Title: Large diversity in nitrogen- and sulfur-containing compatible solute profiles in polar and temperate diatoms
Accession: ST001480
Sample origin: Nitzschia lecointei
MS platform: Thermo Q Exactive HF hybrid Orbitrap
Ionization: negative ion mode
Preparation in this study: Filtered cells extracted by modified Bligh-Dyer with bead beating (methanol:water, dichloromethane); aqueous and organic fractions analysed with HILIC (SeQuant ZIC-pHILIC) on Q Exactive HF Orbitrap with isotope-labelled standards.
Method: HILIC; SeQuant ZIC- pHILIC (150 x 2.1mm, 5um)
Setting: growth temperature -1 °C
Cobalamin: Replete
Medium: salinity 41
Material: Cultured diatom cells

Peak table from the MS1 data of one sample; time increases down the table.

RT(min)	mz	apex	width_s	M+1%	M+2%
9.48	166.062	4.7e4	9	-	-
9.48	220.119	4.4e4	10	-	-
9.48	113.035	3.6e4	9	-	-
9.49	103.998	8.7e4	13	-	-
9.49	152.029	5.3e4	6	-	-
9.51	149.045	3.5e5	16	-	-
9.51	179.034	2.4e5	13	-	-
9.51	208.979	1.3e5	14	-	-
9.51	135.044	1.2e5	9	-	-
9.51	357.016	1.2e5	6	-	-
9.51	164.035	1.0e5	14	-	-
9.51	226.969	7.9e4	8	-	-
9.51	88.039	5.0e4	12	-	-
9.51	379.985	4.5e4	5	-	-
9.51	838.006	4.0e4	9	-	-
9.51	273.102	3.5e4	7	-	-
9.52	187.097	6.2e5	13	11	-
9.52	155.014	3.1e5	19	-	-
9.52	150.032	1.3e5	7	-	-
9.52	60.869	8.9e4	4	-	-
9.52	197.973	8.9e4	31	-	-
9.52	210.977	8.1e4	13	-	-
9.52	157.123	4.9e4	7	-	-
9.52	106.922	4.7e4	26	-	-
9.53	255.172	6.9e4	9	-	-
9.53	82.960	3.1e4	9	-	-
9.55	193.979	1.6e5	33	-	-
9.55	170.996	5.3e4	8	-	-
9.55	214.080	4.5e4	9	-	-
9.56	74.939	3.3e5	36	-	-
9.56	215.033	1.1e5	20	-	-
9.56	386.103	7.6e4	17	-	-
9.56	172.007	6.1e4	15	-	-
9.58	184.007	4.1e5	77	-	-
9.58	140.975	2.0e5	32	-	-
9.58	381.141	8.3e4	14	-	-
9.58	130.956	5.1e4	13	-	-
9.60	94.924	7.3e5	11	-	-
9.60	87.971	2.9e5	24	-	-
9.60	195.976	2.2e5	25	-	-
